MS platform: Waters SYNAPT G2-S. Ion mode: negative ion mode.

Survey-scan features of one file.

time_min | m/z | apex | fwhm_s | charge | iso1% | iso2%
3.28 | 255.124 | 5.9e2 | 9 | - | - | -
3.28 | 523.140 | 4.4e2 | 6 | - | - | -
3.28 | 509.221 | 3.8e2 | 6 | - | - | -
3.28 | 502.168 | 2.9e2 | 12 | - | - | -
3.28 | 418.154 | 2.7e2 | 6 | - | - | -
3.28 | 297.170 | 2.6e2 | 11 | - | - | -
3.30 | 433.110 | 4.7e3 | 5 | - | - | -
3.30 | 238.071 | 1.3e3 | 8 | - | - | -
3.30 | 308.152 | 9.1e2 | 10 | 1 | 31 | -
3.30 | 329.068 | 5.3e2 | 6 | - | - | -
3.30 | 539.118 | 4.1e2 | 13 | - | - | -
3.30 | 565.114 | 3.5e2 | 19 | - | - | -
3.33 | 359.132 | 4.5e3 | 5 | 1 | 23 | -
3.33 | 258.134 | 2.1e3 | 5 | - | - | -
3.33 | 418.205 | 9.6e2 | 5 | - | - | -
3.33 | 407.188 | 9.1e2 | 6 | - | - | -
3.33 | 364.995 | 7.0e2 | 6 | - | - | -
3.33 | 395.132 | 6.5e2 | 7 | - | - | -
3.33 | 174.956 | 5.9e2 | 7 | - | - | -
3.33 | 399.127 | 5.0e2 | 12 | - | - | -
3.33 | 313.164 | 4.1e2 | 7 | - | - | -
3.33 | 445.203 | 3.4e2 | 47 | - | - | -
3.33 | 256.119 | 2.7e2 | 9 | - | - | -
3.33 | 134.061 | 2.5e2 | 26 | - | - | -
3.35 | 477.100 | 2.5e3 | 5 | - | - | -
3.35 | 223.108 | 1.8e3 | 5 | - | - | -
3.35 | 637.133 | 1.2e3 | 19 | - | - | -
3.35 | 425.178 | 1.1e3 | 4 | - | - | -
3.35 | 243.065 | 5.5e2 | 6 | - | - | -
3.35 | 287.184 | 4.5e2 | 7 | - | - | -
3.35 | 360.147 | 3.6e2 | 37 | - | - | -
3.35 | 491.078 | 3.3e2 | 8 | - | - | -
3.36 | 383.130 | 1.9e3 | 5 | - | - | -
3.36 | 499.153 | 1.1e3 | 6 | - | - | -
3.36 | 447.220 | 5.1e2 | 11 | - | - | -
3.38 | 277.128 | 4.6e3 | 8 | 1 | 13 | -
3.38 | 497.066 | 3.4e3 | 4 | - | - | -
3.38 | 248.092 | 1.8e3 | 5 | - | - | -
3.38 | 505.166 | 8.7e2 | 5 | - | - | -
3.38 | 429.209 | 8.0e2 | 9 | - | - | -
3.38 | 301.142 | 7.8e2 | 3 | - | - | -
3.38 | 597.121 | 6.4e2 | 4 | - | - | -
3.38 | 511.053 | 3.4e2 | 6 | - | - | -
3.38 | 474.207 | 2.6e2 | 4 | - | - | -
3.40 | 113.024 | 3.3e3 | 4 | - | - | -
3.40 | 461.105 | 3.2e3 | 5 | - | - | -
3.40 | 306.006 | 1.7e3 | 4 | - | - | -
3.40 | 201.112 | 1.5e3 | 5 | - | - | -
3.40 | 451.124 | 1.3e3 | 4 | - | - | -
3.40 | 345.154 | 1.2e3 | 6 | - | - | -
3.40 | 326.029 | 1.2e3 | 4 | - | - | -
3.40 | 115.003 | 1.0e3 | 6 | - | - | -
3.40 | 350.099 | 8.9e2 | 4 | - | - | -
3.40 | 131.050 | 8.5e2 | 4 | - | - | -
3.40 | 497.120 | 7.5e2 | 4 | - | - | -
3.40 | 285.039 | 6.8e2 | 5 | - | - | -
3.40 | 645.211 | 6.5e2 | 4 | - | - | -
3.40 | 231.123 | 5.7e2 | 4 | - | - | -
3.40 | 372.165 | 5.1e2 | 4 | - | - | -
3.40 | 179.056 | 3.7e2 | 13 | - | - | -
3.40 | 638.141 | 3.4e2 | 10 | - | - | -
3.40 | 639.148 | 3.2e2 | 10 | - | - | -
3.41 | 274.068 | 1.8e3 | 6 | - | - | -
3.41 | 197.081 | 1.7e3 | 4 | - | - | -
3.41 | 331.137 | 1.4e3 | 4 | - | - | -
3.41 | 459.089 | 1.4e3 | 4 | - | - | -
3.41 | 388.176 | 9.9e2 | 8 | - | - | -
3.41 | 373.148 | 9.6e2 | 5 | - | - | -
3.41 | 336.038 | 7.2e2 | 5 | - | - | -
3.41 | 153.092 | 6.4e2 | 4 | - | - | -
3.41 | 280.973 | 3.8e2 | 8 | - | - | -
3.41 | 380.175 | 3.4e2 | 13 | - | - | -
3.41 | 506.194 | 3.2e2 | 6 | - | - | -
3.43 | 435.219 | 2.0e3 | 5 | 1 | 18 | -
3.43 | 219.069 | 1.7e3 | 4 | - | - | -
3.43 | 185.082 | 1.4e3 | 5 | - | - | -
3.43 | 321.154 | 1.4e3 | 5 | - | - | -
3.43 | 441.172 | 8.9e2 | 4 | - | - | -
3.43 | 137.097 | 7.2e2 | 5 | - | - | -
3.43 | 449.201 | 6.3e2 | 5 | - | - | -
3.43 | 295.129 | 4.1e2 | 10 | - | - | -
3.43 | 638.135 | 3.6e2 | 19 | - | - | -
3.43 | 380.061 | 2.6e2 | 17 | - | - | -
3.45 | 347.169 | 4.6e3 | 7 | 1 | 20 | -
3.45 | 405.210 | 3.4e3 | 7 | 1 | 29 | -
3.45 | 647.225 | 1.6e3 | 3 | - | - | -
3.45 | 353.179 | 4.0e2 | 7 | - | - | -
3.45 | 463.121 | 3.1e2 | 7 | - | - | -
3.47 | 247.154 | 3.6e3 | 7 | - | - | -
3.47 | 186.113 | 1.3e3 | 5 | - | - | -
3.47 | 282.134 | 1.2e3 | 5 | - | - | -
3.47 | 317.195 | 5.3e2 | 9 | - | - | -
3.47 | 202.052 | 4.1e2 | 8 | - | - | -
3.47 | 189.002 | 3.9e2 | 26 | - | - | -
3.47 | 378.081 | 3.8e2 | 8 | - | - | -
3.47 | 236.092 | 3.4e2 | 8 | - | - | -
3.48 | 489.099 | 3.0e3 | 5 | - | - | -
3.48 | 533.161 | 2.3e3 | 5 | 1 | 32 | -
3.48 | 265.143 | 2.1e3 | 4 | - | - | -
3.48 | 313.070 | 2.1e3 | 4 | - | - | -
3.48 | 377.142 | 1.7e3 | 5 | - | - | -
3.48 | 377.194 | 1.4e3 | 13 | 1 | 22 | -
3.48 | 319.138 | 1.4e3 | 5 | - | - | -
3.48 | 244.082 | 1.2e3 | 5 | - | - | -
3.48 | 389.180 | 6.6e2 | 9 | - | - | -
3.48 | 245.138 | 5.4e2 | 11 | - | - | -
3.48 | 463.086 | 4.0e2 | 10 | - | - | -
3.48 | 334.092 | 3.5e2 | 8 | - | - | -
3.48 | 318.138 | 3.5e2 | 7 | - | - | -
3.51 | 547.071 | 3.1e3 | 5 | - | - | -
3.51 | 471.087 | 3.0e3 | 5 | - | - | -
3.51 | 218.048 | 2.8e3 | 6 | - | - | -
3.51 | 507.147 | 2.7e3 | 7 | 1 | 14 | -
3.51 | 668.158 | 2.1e3 | 4 | - | - | -
3.51 | 487.122 | 1.3e3 | 5 | - | - | -
3.51 | 327.106 | 1.2e3 | 7 | - | - | -
3.51 | 485.167 | 1.0e3 | 5 | - | - | -
3.51 | 333.190 | 8.0e2 | 6 | - | - | -
3.51 | 813.359 | 7.6e2 | 6 | - | - | -
3.51 | 517.155 | 6.9e2 | 8 | - | - | -
3.51 | 446.200 | 5.4e2 | 9 | - | - | -
3.51 | 387.998 | 4.2e2 | 11 | - | - | -
3.51 | 598.120 | 3.2e2 | 17 | - | - | -
3.51 | 465.099 | 3.2e2 | 13 | - | - | -
3.51 | 254.139 | 2.9e2 | 13 | - | - | -
3.53 | 606.253 | 3.9e3 | 6 | 1 | 42 | -
3.53 | 751.366 | 2.4e3 | 7 | - | - | -
3.53 | 141.092 | 2.4e3 | 5 | - | - | -
3.53 | 628.235 | 2.4e3 | 9 | 1 | 25 | -
3.53 | 833.278 | 2.3e3 | 5 | - | - | -
3.53 | 491.116 | 1.2e3 | 6 | - | - | -
3.53 | 142.087 | 8.9e2 | 7 | - | - | -
3.53 | 508.217 | 6.7e2 | 7 | - | - | -
3.53 | 339.053 | 5.2e2 | 28 | - | - | -
3.53 | 471.160 | 4.8e2 | 7 | - | - | -
3.53 | 486.115 | 3.7e2 | 6 | - | - | -
3.53 | 119.050 | 3.5e2 | 7 | - | - | -
3.55 | 467.055 | 1.5e3 | 4 | - | - | -
3.55 | 835.291 | 1.2e3 | 5 | 1 | 53 | -
3.55 | 243.122 | 7.4e2 | 4 | - | - | -
3.55 | 333.153 | 7.0e2 | 9 | - | - | -
3.55 | 857.276 | 6.2e2 | 4 | - | - | -
3.55 | 582.218 | 4.6e2 | 6 | - | - | -
3.55 | 664.125 | 3.7e2 | 5 | - | - | -
3.55 | 199.133 | 3.6e2 | 10 | - | - | -
3.55 | 139.112 | 3.3e2 | 9 | - | - | -
3.55 | 665.331 | 2.6e2 | 7 | - | - | -
3.55 | 569.115 | 2.5e2 | 7 | - | - | -
3.56 | 240.123 | 1.7e3 | 4 | - | - | -
3.56 | 811.257 | 1.0e3 | 3 | - | - | -
3.56 | 163.040 | 6.3e2 | 9 | - | - | -
3.56 | 389.141 | 6.3e2 | 6 | - | - | -
3.56 | 217.144 | 4.2e2 | 5 | - | - | -
3.56 | 279.133 | 3.9e2 | 9 | - | - | -
3.56 | 246.017 | 3.3e2 | 6 | - | - | -
3.56 | 369.116 | 3.1e2 | 7 | - | - | -
3.56 | 431.149 | 2.8e2 | 9 | - | - | -
3.58 | 242.139 | 4.3e3 | 4 | - | - | -
3.58 | 371.078 | 3.6e3 | 5 | - | - | -
3.58 | 545.056 | 2.4e3 | 4 | 1 | 18 | -
3.58 | 321.154 | 2.3e3 | 7 | 1 | 23 | -
3.58 | 567.038 | 2.2e3 | 4 | - | - | -
3.58 | 380.172 | 1.9e3 | 6 | - | - | -
3.58 | 485.045 | 1.7e3 | 4 | 1 | 30 | -
3.58 | 385.089 | 1.6e3 | 4 | - | - | -
3.58 | 666.142 | 1.4e3 | 4 | - | - | -
3.58 | 309.143 | 1.2e3 | 4 | - | - | -
3.58 | 688.123 | 1.1e3 | 5 | 1 | 44 | -
3.58 | 450.098 | 1.0e3 | 3 | - | - | -
3.58 | 547.011 | 1.0e3 | 6 | - | - | -
3.58 | 258.133 | 9.5e2 | 4 | - | - | -
3.58 | 531.040 | 9.1e2 | 5 | - | - | -
3.58 | 269.175 | 8.6e2 | 6 | - | - | -
3.58 | 132.049 | 4.8e2 | 13 | - | - | -
3.58 | 197.082 | 4.7e2 | 4 | - | - | -
3.58 | 165.019 | 4.7e2 | 5 | - | - | -
3.58 | 427.191 | 4.2e2 | 16 | - | - | -
3.60 | 477.231 | 1.3e3 | 4 | - | - | -
3.60 | 231.123 | 7.8e2 | 6 | - | - | -
3.60 | 392.180 | 7.6e2 | 6 | - | - | -
3.60 | 188.010 | 5.0e2 | 50 | - | - | -
3.60 | 417.174 | 4.9e2 | 6 | - | - | -
3.60 | 374.171 | 3.9e2 | 8 | - | - | -
3.60 | 350.995 | 3.8e2 | 15 | - | - | -
3.60 | 459.084 | 3.7e2 | 15 | 1 | 46 | -
3.60 | 171.102 | 3.3e2 | 20 | - | - | -
3.60 | 259.117 | 2.8e2 | 7 | - | - | -
3.61 | 417.209 | 6.6e2 | 10 | - | - | -
3.61 | 174.956 | 6.1e2 | 10 | - | - | -
3.61 | 285.170 | 5.2e2 | 5 | - | - | -
3.61 | 648.223 | 4.3e2 | 5 | - | - | -
3.61 | 149.061 | 3.7e2 | 10 | - | - | -
3.61 | 598.115 | 3.6e2 | 27 | - | - | -
3.61 | 431.097 | 3.2e2 | 8 | - | - | -
3.63 | 359.132 | 2.8e3 | 4 | - | - | -
3.63 | 413.142 | 2.7e3 | 5 | - | - | -
3.63 | 371.168 | 1.9e3 | 4 | - | - | -
3.63 | 273.168 | 9.9e2 | 8 | - | - | -
3.63 | 393.078 | 9.5e2 | 6 | - | - | -
3.63 | 248.095 | 9.4e2 | 8 | - | - | -
3.63 | 502.015 | 7.3e2 | 10 | - | - | -
3.63 | 362.164 | 5.6e2 | 16 | - | - | -
3.63 | 625.132 | 4.4e2 | 11 | - | - | -
3.63 | 152.002 | 2.7e2 | 16 | - | - | -
3.63 | 337.999 | 2.7e2 | 15 | - | - | -
3.65 | 324.155 | 4.8e3 | 5 | - | - | -
3.65 | 383.168 | 4.7e3 | 5 | - | - | -
3.65 | 193.035 | 2.3e3 | 6 | - | - | -
3.65 | 271.154 | 1.2e3 | 6 | - | - | -
3.65 | 177.095 | 1.1e3 | 4 | - | - | -
3.65 | 399.125 | 9.9e2 | 7 | - | - | -
3.65 | 415.194 | 7.0e2 | 5 | - | - | -
3.65 | 607.124 | 5.4e2 | 38 | - | - | -
3.65 | 523.093 | 5.3e2 | 9 | - | - | -
3.65 | 386.997 | 4.9e2 | 19 | - | - | -
3.65 | 199.098 | 4.1e2 | 9 | - | - | -
3.65 | 479.105 | 4.1e2 | 26 | - | - | -
3.65 | 413.179 | 3.9e2 | 10 | - | - | -
3.65 | 297.132 | 3.8e2 | 5 | - | - | -
3.65 | 402.993 | 3.3e2 | 19 | - | - | -
3.65 | 130.966 | 2.8e2 | 17 | - | - | -
3.67 | 184.097 | 4.1e3 | 5 | - | - | -
3.67 | 361.148 | 1.2e3 | 10 | - | - | -
3.67 | 198.113 | 8.2e2 | 5 | - | - | -
3.67 | 137.024 | 8.2e2 | 5 | - | - | -
3.67 | 171.139 | 8.0e2 | 5 | - | - | -
3.67 | 422.146 | 6.7e2 | 6 | - | - | -
3.67 | 362.159 | 6.4e2 | 10 | - | - | -
3.67 | 252.085 | 5.8e2 | 5 | - | - | -
3.67 | 447.125 | 5.0e2 | 7 | - | - | -
3.67 | 404.170 | 3.9e2 | 10 | - | - | -
3.67 | 387.165 | 2.5e2 | 6 | - | - | -
3.67 | 284.020 | 2.5e2 | 8 | - | - | -
3.69 | 273.076 | 1.8e3 | 5 | - | - | -
3.69 | 345.153 | 1.7e3 | 8 | - | - | -
3.69 | 805.321 | 1.3e3 | 4 | - | - | -
3.69 | 240.124 | 1.2e3 | 6 | - | - | -
3.69 | 316.046 | 8.8e2 | 5 | - | - | -
3.69 | 471.087 | 5.5e2 | 6 | - | - | -
3.69 | 345.117 | 5.3e2 | 19 | - | - | -
3.69 | 375.162 | 5.1e2 | 6 | - | - | -
3.69 | 330.098 | 3.8e2 | 6 | - | - | -
3.69 | 285.060 | 3.7e2 | 24 | - | - | -
3.69 | 535.105 | 2.9e2 | 21 | - | - | -
3.69 | 172.098 | 2.9e2 | 5 | - | - | -
3.69 | 280.972 | 2.8e2 | 10 | - | - | -
3.71 | 537.064 | 4.0e3 | 5 | - | - | -
3.71 | 636.169 | 3.7e3 | 5 | 1 | 34 | -
3.71 | 445.074 | 3.6e3 | 7 | 1 | 20 | -
3.71 | 515.084 | 2.2e3 | 3 | - | - | -
3.71 | 517.039 | 1.5e3 | 5 | - | - | -
3.71 | 241.086 | 1.4e3 | 4 | - | - | -
3.71 | 346.985 | 4.8e2 | 19 | - | - | -
3.71 | 273.041 | 3.9e2 | 5 | - | - | -
3.71 | 441.083 | 3.3e2 | 18 | - | - | -
3.73 | 175.097 | 2.4e3 | 4 | - | - | -
3.73 | 267.123 | 1.1e3 | 5 | - | - | -
3.73 | 435.221 | 1.0e3 | 5 | - | - | -
3.73 | 421.157 | 6.5e2 | 18 | - | - | -
3.73 | 297.170 | 5.7e2 | 5 | - | - | -
3.73 | 874.192 | 5.0e2 | 4 | - | - | -
3.73 | 559.144 | 4.0e2 | 11 | - | - | -
3.73 | 214.108 | 3.3e2 | 9 | - | - | -
3.75 | 622.188 | 1.5e3 | 6 | - | - | -
3.75 | 272.053 | 1.3e3 | 3 | - | - | -
3.75 | 445.101 | 1.2e3 | 6 | - | - | -
3.75 | 871.221 | 7.4e2 | 6 | - | - | -
3.75 | 334.024 | 6.4e2 | 7 | - | - | -
3.75 | 646.174 | 5.3e2 | 7 | - | - | -
3.75 | 421.160 | 4.9e2 | 11 | - | - | -
3.75 | 400.163 | 4.5e2 | 6 | - | - | -
3.75 | 299.148 | 4.3e2 | 13 | - | - | -
3.75 | 439.158 | 3.7e2 | 25 | - | - | -
3.75 | 229.016 | 3.7e2 | 27 | - | - | -
3.75 | 661.151 | 3.0e2 | 9 | - | - | -
3.75 | 202.050 | 2.7e2 | 7 | - | - | -
3.76 | 545.050 | 1.8e3 | 6 | - | - | -
3.76 | 164.072 | 1.3e3 | 22 | - | - | -
3.76 | 319.138 | 1.2e3 | 4 | - | - | -
3.76 | 311.147 | 1.0e3 | 6 | - | - | -
3.76 | 379.010 | 8.4e2 | 12 | - | - | -
3.76 | 477.100 | 6.7e2 | 5 | - | - | -
3.76 | 489.099 | 4.0e2 | 6 | - | - | -
3.76 | 650.143 | 3.7e2 | 4 | - | - | -
3.76 | 499.213 | 3.6e2 | 5 | - | - | -
3.78 | 409.137 | 3.8e3 | 4 | - | - | -
3.78 | 303.990 | 3.5e3 | 6 | 1 | 24 | -
3.78 | 324.014 | 3.1e3 | 6 | - | - | -
3.78 | 462.048 | 1.9e3 | 4 | 1 | 48 | -
3.78 | 879.207 | 1.6e3 | 4 | 1 | 47 | -
3.78 | 668.125 | 1.2e3 | 4 | 1 | 54 | -
3.78 | 344.115 | 1.1e3 | 7 | - | - | -
3.78 | 172.076 | 9.3e2 | 9 | - | - | -
3.78 | 551.066 | 8.3e2 | 4 | - | - | -
3.78 | 667.121 | 8.3e2 | 4 | - | - | -
3.78 | 242.996 | 8.0e2 | 17 | - | - | -
3.78 | 885.221 | 5.5e2 | 6 | - | - | -
3.78 | 395.133 | 4.0e2 | 6 | - | - | -
3.78 | 214.965 | 3.9e2 | 28 | - | - | -
3.78 | 473.199 | 2.6e2 | 7 | - | - | -
3.80 | 271.061 | 4.2e3 | 6 | 1 | 17 | -
3.80 | 365.016 | 3.8e3 | 27 | 1 | 18 | 5
3.80 | 674.142 | 3.6e3 | 4 | 1 | 33 | 12
3.80 | 336.147 | 2.9e3 | 10 | 1 | 17 | -
3.80 | 307.132 | 2.0e3 | 6 | - | - | -
3.80 | 469.071 | 9.6e2 | 4 | - | - | -
3.80 | 252.033 | 9.0e2 | 16 | - | - | -
3.80 | 259.995 | 6.9e2 | 10 | - | - | -
3.80 | 567.036 | 6.1e2 | 4 | - | - | -
3.80 | 349.162 | 5.9e2 | 4 | - | - | -
3.80 | 320.934 | 4.0e2 | 4 | - | - | -
3.80 | 253.036 | 3.1e2 | 11 | - | - | -
3.80 | 879.189 | 3.1e2 | 8 | - | - | -
3.80 | 260.987 | 2.9e2 | 16 | - | - | -
3.80 | 1100.245 | 2.7e2 | 8 | - | - | -
3.81 | 379.210 | 3.4e3 | 4 | - | - | -
3.81 | 547.140 | 2.2e3 | 4 | 1 | 20 | -
3.81 | 383.168 | 2.2e3 | 6 | - | - | -
3.81 | 193.035 | 2.1e3 | 5 | - | - | -
3.81 | 253.119 | 1.5e3 | 4 | - | - | -
3.81 | 227.128 | 6.1e2 | 11 | - | - | -
3.81 | 675.094 | 3.7e2 | 6 | - | - | -
3.81 | 266.105 | 3.3e2 | 22 | - | - | -
3.83 | 865.209 | 2.9e3 | 6 | 1 | 44 | -
3.83 | 269.138 | 1.2e3 | 7 | - | - | -
3.83 | 887.194 | 1.1e3 | 6 | - | - | -
3.83 | 660.142 | 9.1e2 | 11 | - | - | -
3.83 | 303.136 | 5.7e2 | 5 | - | - | -
3.83 | 273.170 | 4.9e2 | 8 | - | - | -
3.83 | 253.144 | 2.9e2 | 17 | - | - | -
3.85 | 113.024 | 3.8e3 | 7 | - | - | -
3.85 | 515.083 | 3.8e3 | 6 | 1 | 27 | -
3.85 | 242.139 | 3.1e3 | 7 | 1 | 15 | -
3.85 | 636.169 | 2.8e3 | 7 | 1 | 39 | -
3.85 | 241.086 | 2.4e3 | 5 | - | - | -
3.85 | 399.105 | 1.0e3 | 5 | - | - | -
3.85 | 355.117 | 7.9e2 | 5 | - | - | -
3.85 | 686.183 | 4.6e2 | 5 | - | - | -
3.85 | 708.165 | 4.4e2 | 5 | - | - | -
3.85 | 367.012 | 4.2e2 | 39 | - | - | -
3.85 | 135.045 | 4.0e2 | 9 | - | - | -
3.85 | 119.050 | 3.0e2 | 11 | - | - | -
3.85 | 103.004 | 2.7e2 | 23 | - | - | -
3.85 | 244.999 | 2.5e2 | 13 | - | - | -
3.88 | 873.193 | 2.4e3 | 5 | - | - | -
3.88 | 517.040 | 2.0e3 | 6 | 1 | 36 | -
3.88 | 501.069 | 1.8e3 | 5 | - | - | -
3.88 | 807.335 | 1.1e3 | 5 | - | - | -
3.88 | 455.071 | 9.6e2 | 5 | - | - | -
3.88 | 243.123 | 9.4e2 | 6 | - | - | -
3.88 | 447.152 | 8.3e2 | 5 | - | - | -
3.88 | 301.056 | 5.0e2 | 15 | - | - | -
3.88 | 919.187 | 4.3e2 | 7 | - | - | -
3.88 | 648.228 | 4.1e2 | 7 | - | - | -
3.88 | 819.303 | 3.9e2 | 6 | - | - | -
3.88 | 383.002 | 3.4e2 | 8 | - | - | -
3.88 | 417.088 | 2.8e2 | 5 | - | - | -
3.88 | 555.037 | 2.6e2 | 18 | - | - | -
3.88 | 527.030 | 2.5e2 | 16 | - | - | -
3.89 | 380.172 | 3.6e3 | 16 | 1 | 21 | 8
3.89 | 245.139 | 3.1e3 | 7 | 1 | 10 | -
3.89 | 658.151 | 1.6e3 | 7 | 1 | 33 | 33
3.89 | 218.048 | 1.4e3 | 11 | - | - | -
3.89 | 405.174 | 1.1e3 | 11 | - | - | -
3.89 | 802.291 | 6.4e2 | 6 | - | - | -
3.89 | 313.124 | 2.7e2 | 6 | - | - | -
3.91 | 401.179 | 4.2e3 | 6 | 1 | 19 | -
3.91 | 256.154 | 4.2e3 | 5 | - | - | -
3.91 | 186.113 | 2.8e3 | 4 | - | - | -
3.91 | 387.199 | 2.8e3 | 4 | 1 | 21 | -
3.91 | 447.126 | 2.8e3 | 7 | 1 | 20 | -
3.91 | 386.997 | 6.9e2 | 9 | - | - | -
3.91 | 194.082 | 6.1e2 | 23 | - | - | -
3.91 | 160.040 | 4.0e2 | 17 | - | - | -
3.91 | 375.106 | 3.5e2 | 4 | - | - | -
3.91 | 577.113 | 2.8e2 | 18 | - | - | -
3.91 | 507.089 | 2.7e2 | 7 | - | - | -
3.93 | 193.035 | 2.4e3 | 5 | - | - | -
3.93 | 322.126 | 1.2e3 | 4 | - | - | -
3.93 | 449.140 | 9.6e2 | 4 | - | - | -
3.93 | 403.100 | 5.7e2 | 5 | - | - | -
3.93 | 268.117 | 5.2e2 | 11 | - | - | -
3.93 | 526.227 | 3.8e2 | 7 | - | - | -
3.93 | 255.122 | 3.5e2 | 5 | - | - | -
3.93 | 273.133 | 3.0e2 | 6 | - | - | -
3.93 | 137.025 | 2.9e2 | 8 | - | - | -
3.95 | 285.180 | 3.8e3 | 4 | - | - | -
3.95 | 399.163 | 1.5e3 | 4 | - | - | -
3.95 | 287.149 | 1.4e3 | 6 | - | - | -
3.95 | 403.194 | 1.0e3 | 6 | - | - | -
3.95 | 469.072 | 6.9e2 | 5 | - | - | -
3.95 | 197.081 | 6.2e2 | 4 | - | - | -
3.95 | 241.144 | 5.3e2 | 5 | - | - | -
3.95 | 354.063 | 4.9e2 | 8 | - | - | -
3.95 | 491.084 | 3.4e2 | 3 | - | - | -
3.95 | 323.059 | 3.2e2 | 16 | - | - | -
3.95 | 309.130 | 3.0e2 | 15 | - | - | -
3.95 | 545.054 | 2.5e2 | 8 | - | - | -
3.96 | 347.133 | 2.0e3 | 5 | - | - | -
3.96 | 191.075 | 1.2e3 | 4 | - | - | -
